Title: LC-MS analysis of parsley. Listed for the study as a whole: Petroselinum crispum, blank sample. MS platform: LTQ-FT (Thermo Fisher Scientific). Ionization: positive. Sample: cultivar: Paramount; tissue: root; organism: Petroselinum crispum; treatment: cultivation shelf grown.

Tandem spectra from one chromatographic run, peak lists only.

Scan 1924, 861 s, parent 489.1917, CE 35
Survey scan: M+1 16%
+++ (15-50%) at m/z 342.0876 360.2545 374.2488 388.0023 428.1038 429.1432 431.1182 445.0743 452.4654 454.1973 458.3841.
++++ (above 50% of base peak) at m/z 244.9613 442.5130 470.9573.

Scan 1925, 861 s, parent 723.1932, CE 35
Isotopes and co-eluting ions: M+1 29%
++ (4-15%) at m/z 389.2437 521.5631 543.0480 546.1584 561.0007 673.1630 686.3892.
+++ (15-50%) at m/z 411.1627 509.0652 588.7463 594.3575 687.2249.
++++ (above 50% of base peak) at m/z 522.9837.

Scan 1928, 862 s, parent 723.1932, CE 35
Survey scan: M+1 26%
+++ (15-50%) at m/z 381.3236 507.1375 632.8356.
++++ (above 50% of base peak) at m/z 255.9890 523.2770 525.1635 678.2436.

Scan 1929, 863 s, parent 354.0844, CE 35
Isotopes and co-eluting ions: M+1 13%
+ (below 4%) at m/z 104.0727 192.0810 326.3144.
++ (4-15%) at m/z 132.9729 194.2241 273.2089 336.0906.
++++ (above 50% of base peak) at m/z 149.9799.

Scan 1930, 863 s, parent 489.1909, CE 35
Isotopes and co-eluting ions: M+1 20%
+++ (15-50%) at m/z 227.2083 240.9927 296.8798 339.2929 360.1867 378.0427 388.0309 391.2637 399.4254 428.7983 458.3086 470.0732.
++++ (above 50% of base peak) at m/z 355.1440 471.0772.

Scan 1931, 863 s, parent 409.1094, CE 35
++ (4-15%) at m/z 231.1022 233.0744 262.1461 317.1816 321.2261 344.7111 349.1321 372.9789 392.2166.
+++ (15-50%) at m/z 146.9208 247.0921 280.2154 319.1343.
++++ (above 50% of base peak) at m/z 391.0978.

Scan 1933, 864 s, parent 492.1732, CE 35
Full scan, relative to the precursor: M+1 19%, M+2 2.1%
++++ (above 50% of base peak) at m/z 150.0629.

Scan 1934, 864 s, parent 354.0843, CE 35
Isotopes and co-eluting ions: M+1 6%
+ (below 4%) at m/z 104.0404 129.9710 174.1976 250.1931 309.2560 336.8823.
++ (4-15%) at m/z 194.1925 264.2346 273.1751 310.0950 335.2088.
+++ (15-50%) at m/z 133.0583 336.1297.
++++ (above 50% of base peak) at m/z 149.9603.

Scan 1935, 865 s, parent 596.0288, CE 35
+ (below 4%) at m/z 277.0848 315.0020 399.0796 416.0555 463.0509 579.1160.
++ (4-15%) at m/z 374.8564 396.9586 433.9158.
++++ (above 50% of base peak) at m/z 417.1180 435.0367.

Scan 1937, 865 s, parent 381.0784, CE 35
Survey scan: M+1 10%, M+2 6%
+ (below 4%) at m/z 321.1230 362.0004.
++ (4-15%) at m/z 220.0751 235.0807 253.1680 291.0954 337.8387 345.0060 364.1726.
+++ (15-50%) at m/z 251.1420 252.1248 363.1243.
++++ (above 50% of base peak) at m/z 201.0080 219.0941.

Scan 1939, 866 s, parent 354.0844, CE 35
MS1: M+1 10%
+ (below 4%) at m/z 103.9028 194.2005 264.0951 310.0748.
++ (4-15%) at m/z 132.9173 336.1384.
+++ (15-50%) at m/z 273.1417.
++++ (above 50% of base peak) at m/z 149.9783.

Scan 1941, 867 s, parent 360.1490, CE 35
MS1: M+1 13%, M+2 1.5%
+ (below 4%) at m/z 197.9586.
++ (4-15%) at m/z 162.8246 180.1447 269.1012 289.2638 290.1407 307.3451 315.1821 324.0593.
+++ (15-50%) at m/z 342.0829 343.9751.
++++ (above 50% of base peak) at m/z 324.8424 325.8688 342.9395.

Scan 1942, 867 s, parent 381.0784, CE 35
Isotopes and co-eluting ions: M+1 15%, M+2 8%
+ (below 4%) at m/z 131.0349 260.1747.
++ (4-15%) at m/z 202.0332 219.9942 230.8089 251.3043 253.1581 320.1167 345.3585 363.0044.
+++ (15-50%) at m/z 252.2169 363.9953.
++++ (above 50% of base peak) at m/z 200.9547 219.0858.

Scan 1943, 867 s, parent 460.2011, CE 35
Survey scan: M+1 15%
++ (4-15%) at m/z 144.9953 162.8263.
+++ (15-50%) at m/z 297.2884 312.0507 324.9173 328.1880 331.2229 414.0652 415.2967 424.3235.
++++ (above 50% of base peak) at m/z 280.1940 298.0980 416.3318 442.0619.

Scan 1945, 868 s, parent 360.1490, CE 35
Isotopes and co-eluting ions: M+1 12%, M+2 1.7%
+ (below 4%) at m/z 145.0058 258.9661 306.3157.
++ (4-15%) at m/z 126.9593 162.9236 180.0443 198.0825 276.9191 306.9997 324.1224 341.8866.
+++ (15-50%) at m/z 288.8806.
++++ (above 50% of base peak) at m/z 324.9168 342.9126.

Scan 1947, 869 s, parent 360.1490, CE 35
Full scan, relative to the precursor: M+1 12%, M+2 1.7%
++ (4-15%) at m/z 258.8062 269.0970 270.2274 276.7892 288.8111 289.8692 314.7072 315.3328.
+++ (15-50%) at m/z 324.2319 342.2306 344.0698.
++++ (above 50% of base peak) at m/z 325.0257 325.9628 343.0535.

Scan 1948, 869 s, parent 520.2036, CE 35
++ (4-15%) at m/z 294.2800 320.0795 339.8937 371.1797 386.0870 388.0978 391.1881 403.0876 430.0195 456.2441 472.1462.
+++ (15-50%) at m/z 295.0074.
++++ (above 50% of base peak) at m/z 150.0129 502.1890.

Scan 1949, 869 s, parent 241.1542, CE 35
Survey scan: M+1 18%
+ (below 4%) at m/z 152.1013 158.0981 168.0650 223.2063.
++ (4-15%) at m/z 98.0484 213.1990.
+++ (15-50%) at m/z 84.0606 127.9956 144.1198.
++++ (above 50% of base peak) at m/z 196.1157.

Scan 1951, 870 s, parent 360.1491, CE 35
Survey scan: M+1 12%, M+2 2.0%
++ (4-15%) at m/z 127.0363 144.9415 163.0515 180.0061 198.1099 258.8642 276.7641 306.8345 342.0284.
+++ (15-50%) at m/z 289.1036 324.3308.
++++ (above 50% of base peak) at m/z 324.9439 342.8486.

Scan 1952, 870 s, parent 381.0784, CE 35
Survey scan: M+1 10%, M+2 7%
+ (below 4%) at m/z 235.1090 275.2006.
++ (4-15%) at m/z 216.0070 233.1051 233.9605 251.9976 304.9334 319.0138 337.0447 344.7055.
+++ (15-50%) at m/z 201.0197 219.0575.
++++ (above 50% of base peak) at m/z 251.0005 362.9454.

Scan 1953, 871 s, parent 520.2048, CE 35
++ (4-15%) at m/z 238.9515 258.8829 294.0236 324.9768 370.9293 385.8961 389.8183 391.1729 456.7614 472.3195 502.6822.
+++ (15-50%) at m/z 294.9469.
++++ (above 50% of base peak) at m/z 150.0159 502.0532.

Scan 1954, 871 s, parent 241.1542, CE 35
+ (below 4%) at m/z 98.0905 126.0833 157.9721 168.1313 223.0512.
++ (4-15%) at m/z 213.2020.
+++ (15-50%) at m/z 84.0326 128.0491 144.0021.
++++ (above 50% of base peak) at m/z 196.0652.

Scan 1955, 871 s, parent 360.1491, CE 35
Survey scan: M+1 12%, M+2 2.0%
++ (4-15%) at m/z 162.8129 181.0733 227.0776 268.9424 271.1025 276.8246 288.9470.
+++ (15-50%) at m/z 290.0052 307.7327 315.0115.
++++ (above 50% of base peak) at m/z 324.9011 325.9378 343.1893 343.9957.

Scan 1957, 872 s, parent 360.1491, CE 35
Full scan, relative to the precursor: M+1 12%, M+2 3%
+ (below 4%) at m/z 127.0913 145.0020 163.0609 259.1549 276.1150.
++ (4-15%) at m/z 180.0256 198.1018 276.8953 289.0762 306.9236.
+++ (15-50%) at m/z 324.2478 342.2129.
++++ (above 50% of base peak) at m/z 324.9127 342.8924.

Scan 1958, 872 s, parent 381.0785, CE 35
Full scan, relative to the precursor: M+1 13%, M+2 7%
+ (below 4%) at m/z 178.9911.
++ (4-15%) at m/z 216.0867 233.1344 234.1626 290.9337 319.1260 337.0848 345.0990 371.1775.
+++ (15-50%) at m/z 201.0112 252.1294.
++++ (above 50% of base peak) at m/z 219.0655 251.1693 362.8764.

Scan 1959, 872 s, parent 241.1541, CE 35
+ (below 4%) at m/z 158.0699 168.0225 195.1695.
++ (4-15%) at m/z 98.0745 213.2122.
+++ (15-50%) at m/z 83.9535 128.1034 144.0237.
++++ (above 50% of base peak) at m/z 196.0695.

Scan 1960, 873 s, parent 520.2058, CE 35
++ (4-15%) at m/z 238.8996 343.2133 369.3655 386.2030 416.0272 503.2991.
+++ (15-50%) at m/z 294.9189 324.8674 370.2467 373.2173 456.3127 472.3159.
++++ (above 50% of base peak) at m/z 150.0420 502.3249.

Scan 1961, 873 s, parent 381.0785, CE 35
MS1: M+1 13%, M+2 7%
+ (below 4%) at m/z 336.0617.
++ (4-15%) at m/z 201.9559 220.1359 233.0242 253.0619 290.9062 319.0623 345.1251.
+++ (15-50%) at m/z 251.1104 252.0609 364.0186.
++++ (above 50% of base peak) at m/z 200.9779 218.9864 363.0703.

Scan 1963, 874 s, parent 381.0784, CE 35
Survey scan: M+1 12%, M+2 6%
++ (4-15%) at m/z 215.8881 232.9931 234.1700 252.1338 291.1618 335.3383 336.1156 337.0981 344.9856.
+++ (15-50%) at m/z 201.0468 219.0564 362.3564.
++++ (above 50% of base peak) at m/z 251.0361 363.1303.

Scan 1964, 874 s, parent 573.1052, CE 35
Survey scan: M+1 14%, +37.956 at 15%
+ (below 4%) at m/z 350.7127 374.9092 444.0982 493.2728.
++ (4-15%) at m/z 320.7670 365.2526 380.9759 393.1727 411.0728 453.3026 469.2795 537.1778.
+++ (15-50%) at m/z 439.1783.
++++ (above 50% of base peak) at m/z 555.1572.

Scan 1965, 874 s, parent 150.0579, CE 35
+++ (15-50%) at m/z 103.9398.
++++ (above 50% of base peak) at m/z 132.9210.

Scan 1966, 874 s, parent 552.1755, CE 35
++ (4-15%) at m/z 421.3300 481.2856 509.2405.
+++ (15-50%) at m/z 299.7817 352.2368 367.1050 397.4204 462.6692 470.7602 477.2849 487.6989 534.1048.
++++ (above 50% of base peak) at m/z 423.1016 454.0442.

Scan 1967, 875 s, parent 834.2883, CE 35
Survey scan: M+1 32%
+++ (15-50%) at m/z 252.1454 311.1071 492.0994 570.3958 634.1357 644.6240 653.6165 671.7460.
++++ (above 50% of base peak) at m/z 355.1979 356.7291 374.2279 471.8668 506.2652 699.5844.

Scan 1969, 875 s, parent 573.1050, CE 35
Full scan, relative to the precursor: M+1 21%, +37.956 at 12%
+ (below 4%) at m/z 303.0569 374.8391 493.1961.
++ (4-15%) at m/z 277.7215 393.0695 411.1403 443.8684 469.1096 511.1430 537.0924.
+++ (15-50%) at m/z 365.1888 381.1530 439.1205.
++++ (above 50% of base peak) at m/z 555.1281.

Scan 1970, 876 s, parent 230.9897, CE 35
++ (4-15%) at m/z 71.0677 114.0424 144.0029 145.0257 158.9462 171.1051 174.9827 185.1184 189.8156 201.1055.
+++ (15-50%) at m/z 187.0451 213.1772.
++++ (above 50% of base peak) at m/z 142.1081 143.0846.

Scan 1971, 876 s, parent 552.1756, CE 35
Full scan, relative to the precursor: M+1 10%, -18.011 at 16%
++ (4-15%) at m/z 244.2131 371.2578 374.0895 387.4100 403.0391 450.5347 534.7595.
+++ (15-50%) at m/z 322.1354 390.2385 405.3928 471.5485 508.2970.
++++ (above 50% of base peak) at m/z 423.1525 454.0288.

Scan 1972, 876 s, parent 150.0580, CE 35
+++ (15-50%) at m/z 103.9256.
++++ (above 50% of base peak) at m/z 132.9308.

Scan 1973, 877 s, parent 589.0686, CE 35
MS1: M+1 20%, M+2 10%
+ (below 4%) at m/z 306.1289 373.0657.
++ (4-15%) at m/z 319.0688 337.0734 391.0665 571.1760.
+++ (15-50%) at m/z 276.9896 306.9519 366.9530 396.9251.
++++ (above 50% of base peak) at m/z 409.0220 427.0301.

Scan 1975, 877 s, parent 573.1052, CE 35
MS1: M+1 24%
+ (below 4%) at m/z 349.1265 350.8330 375.1238.
++ (4-15%) at m/z 290.8611 320.9648 365.1610 381.0350 393.0005 469.2393 493.0912.
+++ (15-50%) at m/z 411.2598 439.2089 537.1188.
++++ (above 50% of base peak) at m/z 555.1284.

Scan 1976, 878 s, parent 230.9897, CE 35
++ (4-15%) at m/z 71.0262 144.0848 169.8095 171.1085 185.9837 189.8283.
+++ (15-50%) at m/z 70.0460 125.0489 183.9709 184.8753 198.9812 213.1017.
++++ (above 50% of base peak) at m/z 142.0627 143.1567.

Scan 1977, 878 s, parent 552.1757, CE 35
++ (4-15%) at m/z 360.2545 367.1102 375.2236 437.1431 454.3492 472.0312 478.6963 508.2914.
+++ (15-50%) at m/z 316.2119 453.7263 487.6525 489.8758 534.1402.
++++ (above 50% of base peak) at m/z 423.1693.

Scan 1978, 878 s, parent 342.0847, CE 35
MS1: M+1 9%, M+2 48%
+ (below 4%) at m/z 117.9830 129.9996 145.0595 316.1965 325.1025 332.1903.
++ (4-15%) at m/z 124.0628 133.1142 296.1770 298.2559 307.1069 323.2693.
+++ (15-50%) at m/z 324.1317.
++++ (above 50% of base peak) at m/z 150.0409.

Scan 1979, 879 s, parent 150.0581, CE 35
+++ (15-50%) at m/z 103.9767.
++++ (above 50% of base peak) at m/z 132.9798.

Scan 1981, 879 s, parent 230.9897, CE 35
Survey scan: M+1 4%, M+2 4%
++ (4-15%) at m/z 101.9443 155.0715 189.9603 222.1408.
+++ (15-50%) at m/z 71.0925 124.9655 144.1509 170.9410 184.9324 187.0769 198.8497.
++++ (above 50% of base peak) at m/z 142.1837 143.0823 213.1165.

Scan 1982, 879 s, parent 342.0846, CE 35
+ (below 4%) at m/z 104.1111 163.0054 256.0271 333.1052.
++ (4-15%) at m/z 124.0276 298.2722 324.1223.
+++ (15-50%) at m/z 133.0233.
++++ (above 50% of base peak) at m/z 150.0493.

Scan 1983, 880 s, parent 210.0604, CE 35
++ (4-15%) at m/z 174.9063.
++++ (above 50% of base peak) at m/z 192.8717.

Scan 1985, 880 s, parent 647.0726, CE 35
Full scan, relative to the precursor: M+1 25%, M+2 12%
+ (below 4%) at m/z 394.4753 436.2983 437.0330 440.7765 442.7173 454.3810 611.3813.
++ (4-15%) at m/z 420.9493 438.0949 445.8204 446.9850 629.1368.
++++ (above 50% of base peak) at m/z 439.1294 455.1566.

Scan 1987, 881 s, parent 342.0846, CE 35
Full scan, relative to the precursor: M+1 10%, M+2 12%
+ (below 4%) at m/z 117.9424 163.0809 213.0326 289.1432 298.2472 332.3643.
++ (4-15%) at m/z 123.8554 133.0121 324.3866.
++++ (above 50% of base peak) at m/z 150.0382.

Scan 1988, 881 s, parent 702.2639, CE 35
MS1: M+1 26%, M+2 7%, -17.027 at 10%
++ (4-15%) at m/z 395.0181.
+++ (15-50%) at m/z 312.0200 348.0852 501.7985 535.2149 553.2239 572.4485 656.1574 658.2673 666.4426.
++++ (above 50% of base peak) at m/z 509.6198 510.3331 536.3391.

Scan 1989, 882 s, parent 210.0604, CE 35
++ (4-15%) at m/z 174.9547.
++++ (above 50% of base peak) at m/z 192.8856.

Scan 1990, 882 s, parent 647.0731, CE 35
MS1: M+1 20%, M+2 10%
+ (below 4%) at m/z 384.9186 402.8018 564.2438 580.9784 628.4365.
++ (4-15%) at m/z 420.9921 437.0455 438.2365 446.9618 454.2477.
++++ (above 50% of base peak) at m/z 439.2094 455.1349.

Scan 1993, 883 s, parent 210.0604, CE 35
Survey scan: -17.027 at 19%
++ (4-15%) at m/z 174.9945.
++++ (above 50% of base peak) at m/z 192.9006.

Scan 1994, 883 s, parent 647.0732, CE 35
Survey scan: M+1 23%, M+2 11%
+ (below 4%) at m/z 437.3345.
++ (4-15%) at m/z 421.1569.
++++ (above 50% of base peak) at m/z 439.0042 454.9966.

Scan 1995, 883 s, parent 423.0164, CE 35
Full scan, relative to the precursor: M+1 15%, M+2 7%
+ (below 4%) at m/z 215.0102.
++ (4-15%) at m/z 231.0037 361.0903.
+++ (15-50%) at m/z 317.1421 387.1049.
++++ (above 50% of base peak) at m/z 405.0500.

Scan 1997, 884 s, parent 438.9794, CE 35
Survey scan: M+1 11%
+ (below 4%) at m/z 305.0497.
++ (4-15%) at m/z 333.1714 377.0847 395.1208 402.9932.
+++ (15-50%) at m/z 394.0309.
++++ (above 50% of base peak) at m/z 421.0038.

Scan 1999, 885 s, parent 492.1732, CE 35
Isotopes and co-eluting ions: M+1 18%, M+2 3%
+ (below 4%) at m/z 288.1017 474.2209.
++++ (above 50% of base peak) at m/z 149.9703.

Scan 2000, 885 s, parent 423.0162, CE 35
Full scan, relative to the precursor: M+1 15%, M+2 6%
+ (below 4%) at m/z 247.1171 319.1478.
++ (4-15%) at m/z 215.0311 231.0043 361.1223 404.4454.
+++ (15-50%) at m/z 317.1576 387.1291.
++++ (above 50% of base peak) at m/z 405.1641.

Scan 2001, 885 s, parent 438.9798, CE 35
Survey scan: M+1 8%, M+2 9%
+ (below 4%) at m/z 305.0917.
++ (4-15%) at m/z 333.0555 377.0730 395.1365 403.0508.
++++ (above 50% of base peak) at m/z 394.0328 420.9488.

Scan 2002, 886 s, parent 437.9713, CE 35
+ (below 4%) at m/z 420.0014.
++ (4-15%) at m/z 418.9761.
++++ (above 50% of base peak) at m/z 394.0342.

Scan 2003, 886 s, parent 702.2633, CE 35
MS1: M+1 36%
+++ (15-50%) at m/z 403.9875 432.0832 485.2678 499.5936 540.1081 609.3651.
++++ (above 50% of base peak) at m/z 509.1659 509.9869 511.1822 518.0490 535.7056 536.5153 554.8680 657.6478.

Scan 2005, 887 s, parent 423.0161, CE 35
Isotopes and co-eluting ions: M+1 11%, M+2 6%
+ (below 4%) at m/z 215.0752.
++ (4-15%) at m/z 231.0340 317.2211 361.1763.
+++ (15-50%) at m/z 387.1176.
++++ (above 50% of base peak) at m/z 405.0608.

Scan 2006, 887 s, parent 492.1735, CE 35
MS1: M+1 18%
+ (below 4%) at m/z 341.1816 474.3734.
++ (4-15%) at m/z 473.1013.
++++ (above 50% of base peak) at m/z 149.9601.

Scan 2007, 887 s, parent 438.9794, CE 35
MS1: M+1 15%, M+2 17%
+ (below 4%) at m/z 305.0343.
++ (4-15%) at m/z 333.0897 377.0038 395.1132 402.9967.
+++ (15-50%) at m/z 394.0210.
++++ (above 50% of base peak) at m/z 421.0065.

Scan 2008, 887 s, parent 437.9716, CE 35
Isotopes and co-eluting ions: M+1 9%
+ (below 4%) at m/z 420.0560.
++ (4-15%) at m/z 418.9658.
++++ (above 50% of base peak) at m/z 393.9963.

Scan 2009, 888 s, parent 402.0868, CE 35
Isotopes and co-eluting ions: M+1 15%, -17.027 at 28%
++ (4-15%) at m/z 200.8549 239.9728 252.0910 303.2717 313.3051 340.3817 355.9765 358.2044 383.1151 385.2274.
+++ (15-50%) at m/z 321.1506 384.4740.
++++ (above 50% of base peak) at m/z 205.0330 338.9228.

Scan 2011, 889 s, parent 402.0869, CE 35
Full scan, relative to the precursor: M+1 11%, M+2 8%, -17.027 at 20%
++ (4-15%) at m/z 126.9636 145.0661 162.9951 210.0055 240.2158 331.2747 358.3500 366.9371 382.2122 383.4685 393.3435.
++++ (above 50% of base peak) at m/z 205.0094 320.8037 338.7697.

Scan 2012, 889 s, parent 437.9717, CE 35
+ (below 4%) at m/z 420.0284.
++ (4-15%) at m/z 419.0339.
++++ (above 50% of base peak) at m/z 393.9920.

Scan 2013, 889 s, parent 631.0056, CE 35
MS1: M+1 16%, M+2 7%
+ (below 4%) at m/z 227.1446 405.3444 455.0765.
++ (4-15%) at m/z 421.0669 612.8865.
+++ (15-50%) at m/z 423.1260 438.3823.
++++ (above 50% of base peak) at m/z 439.0782.

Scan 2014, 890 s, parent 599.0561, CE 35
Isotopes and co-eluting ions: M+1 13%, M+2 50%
+ (below 4%) at m/z 301.1354 436.9563.
++ (4-15%) at m/z 389.0424.
++++ (above 50% of base peak) at m/z 407.1644.

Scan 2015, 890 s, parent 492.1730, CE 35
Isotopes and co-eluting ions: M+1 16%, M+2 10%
+ (below 4%) at m/z 295.3355 305.2216 306.8609 316.1029 328.2681 353.1989 358.1246 474.2134.
++ (4-15%) at m/z 464.2708.
++++ (above 50% of base peak) at m/z 150.0489.

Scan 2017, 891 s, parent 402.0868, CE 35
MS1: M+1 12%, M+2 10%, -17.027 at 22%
++ (4-15%) at m/z 204.0716 210.1010 267.9742 275.6966 302.7612 383.2787.
+++ (15-50%) at m/z 138.9726 222.7435 366.9722 384.1643 384.9224.
++++ (above 50% of base peak) at m/z 204.9942 321.0747 339.1089.

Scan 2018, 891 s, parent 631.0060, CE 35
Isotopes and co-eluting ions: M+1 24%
+ (below 4%) at m/z 305.1370 409.2726 421.2136 440.0540 502.3105 510.1186 611.8920.
++ (4-15%) at m/z 469.0959 532.9507 598.4510.
+++ (15-50%) at m/z 423.1775.
++++ (above 50% of base peak) at m/z 439.2337.

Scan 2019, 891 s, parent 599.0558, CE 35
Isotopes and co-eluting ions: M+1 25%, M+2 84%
+ (below 4%) at m/z 436.9485.
++ (4-15%) at m/z 389.0222.
++++ (above 50% of base peak) at m/z 407.0514.

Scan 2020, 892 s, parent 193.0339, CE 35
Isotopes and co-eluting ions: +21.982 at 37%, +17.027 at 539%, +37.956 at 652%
+ (below 4%) at m/z 163.1132.
++ (4-15%) at m/z 146.9169 165.0919.
++++ (above 50% of base peak) at m/z 174.8936.

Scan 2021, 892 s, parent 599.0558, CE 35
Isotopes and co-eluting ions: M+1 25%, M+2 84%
+ (below 4%) at m/z 274.1399 371.2727 391.0864 582.0482 583.3428.
++ (4-15%) at m/z 263.3138 390.1181 438.9814 479.1956.
+++ (15-50%) at m/z 407.2153.
++++ (above 50% of base peak) at m/z 408.1285 409.1411.

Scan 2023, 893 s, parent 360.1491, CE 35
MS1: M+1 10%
+ (below 4%) at m/z 127.0275 145.0227 288.3323 323.0173.
++ (4-15%) at m/z 162.9561 180.0400 198.0541 306.2545 307.0863 324.0705 341.8224.
+++ (15-50%) at m/z 289.0451.
++++ (above 50% of base peak) at m/z 324.8278 342.8661.

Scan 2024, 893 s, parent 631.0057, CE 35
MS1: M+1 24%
+ (below 4%) at m/z 377.2383 379.0457 469.2332 585.2017.
++ (4-15%) at m/z 405.0229 420.9312 423.1425.
++++ (above 50% of base peak) at m/z 439.0046.

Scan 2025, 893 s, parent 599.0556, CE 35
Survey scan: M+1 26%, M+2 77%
+ (below 4%) at m/z 437.2623.
++ (4-15%) at m/z 389.1015.
++++ (above 50% of base peak) at m/z 407.0352.

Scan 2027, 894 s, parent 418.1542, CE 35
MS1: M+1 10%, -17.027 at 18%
++ (4-15%) at m/z 162.9888 169.8268 231.1765 238.1988 267.0580 301.1628 303.3590 356.1043 382.3571.
+++ (15-50%) at m/z 305.2816 328.0945 374.0464 401.1536.
++++ (above 50% of base peak) at m/z 400.0936.

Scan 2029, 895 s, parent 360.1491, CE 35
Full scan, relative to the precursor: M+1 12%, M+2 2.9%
+ (below 4%) at m/z 127.0292 288.3556.
++ (4-15%) at m/z 144.9646 162.9072 179.9604 198.0666 258.8515 276.7278 307.1097.
+++ (15-50%) at m/z 289.1071 324.1174 342.2293.
++++ (above 50% of base peak) at m/z 324.9786 343.0051.

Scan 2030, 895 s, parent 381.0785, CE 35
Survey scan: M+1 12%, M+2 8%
+ (below 4%) at m/z 162.0279 179.0897 235.0247.
++ (4-15%) at m/z 216.1911 234.1202 252.1486 305.1953 306.3217 362.3590 363.0166.
+++ (15-50%) at m/z 200.9859 219.0699 233.0574.
++++ (above 50% of base peak) at m/z 251.0475.

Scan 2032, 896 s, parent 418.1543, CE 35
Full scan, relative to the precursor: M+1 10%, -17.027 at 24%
++ (4-15%) at m/z 285.2766 302.1013 313.9710 327.0681 337.0613 356.0295 382.8568 408.7028.
+++ (15-50%) at m/z 190.1253 231.1631 328.1457 374.3313 399.2847.
++++ (above 50% of base peak) at m/z 400.1935.

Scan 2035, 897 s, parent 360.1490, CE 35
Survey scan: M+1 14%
+ (below 4%) at m/z 144.8643 198.1078 277.0557.
++ (4-15%) at m/z 126.9407 162.9059 180.0027 258.8464 307.1447.
+++ (15-50%) at m/z 288.9303 324.2418 342.3241.
++++ (above 50% of base peak) at m/z 324.9138 343.0273.

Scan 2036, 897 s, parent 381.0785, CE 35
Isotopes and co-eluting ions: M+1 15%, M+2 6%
+ (below 4%) at m/z 179.0302 216.0912 275.0674 344.0383.
++ (4-15%) at m/z 233.1473 234.1644 252.0940 305.3407 306.1987 362.1156 363.1138.
+++ (15-50%) at m/z 201.0041 219.0246.
++++ (above 50% of base peak) at m/z 251.0567.

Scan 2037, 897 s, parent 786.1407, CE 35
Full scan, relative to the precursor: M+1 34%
+++ (15-50%) at m/z 707.9896.
++++ (above 50% of base peak) at m/z 577.8992.

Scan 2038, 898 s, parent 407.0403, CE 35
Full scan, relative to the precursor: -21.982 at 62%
++ (4-15%) at m/z 301.1002 345.0333.
+++ (15-50%) at m/z 215.0682 371.1371.
++++ (above 50% of base peak) at m/z 389.0234.

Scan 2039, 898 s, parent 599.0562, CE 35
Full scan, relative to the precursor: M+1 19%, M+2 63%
+ (below 4%) at m/z 400.9395 421.2988 539.3129.
++ (4-15%) at m/z 371.2408 390.0803 391.2509 439.0520 502.5042 541.3685 565.2121.
+++ (15-50%) at m/z 407.2539.
++++ (above 50% of base peak) at m/z 408.1594 409.1182.

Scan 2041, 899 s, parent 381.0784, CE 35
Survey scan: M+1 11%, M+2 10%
+ (below 4%) at m/z 161.9305 291.2194.
++ (4-15%) at m/z 179.1152 215.9658 252.0777 305.1947 362.1386.
+++ (15-50%) at m/z 201.0553 219.0403 233.1077 234.0327 306.3244 362.9078.
++++ (above 50% of base peak) at m/z 251.0598.

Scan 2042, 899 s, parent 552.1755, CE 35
+++ (15-50%) at m/z 320.7717 339.2913 360.3908 379.1868 388.8524 436.1912 437.1709 535.2039.
++++ (above 50% of base peak) at m/z 313.3837 315.9070 423.0807 454.2619 487.7360 533.8157.

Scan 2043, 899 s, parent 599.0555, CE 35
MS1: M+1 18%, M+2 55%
+ (below 4%) at m/z 185.2194 371.2146 373.3319 391.2978 414.1950 420.2584 421.0015 521.5638.
++ (4-15%) at m/z 439.1736 564.2299 583.2700.
+++ (15-50%) at m/z 407.2950.
++++ (above 50% of base peak) at m/z 408.1529 409.0516.

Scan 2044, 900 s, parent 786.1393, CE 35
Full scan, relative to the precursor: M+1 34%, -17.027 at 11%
++ (4-15%) at m/z 256.0971.
+++ (15-50%) at m/z 593.8299.
++++ (above 50% of base peak) at m/z 769.3442.
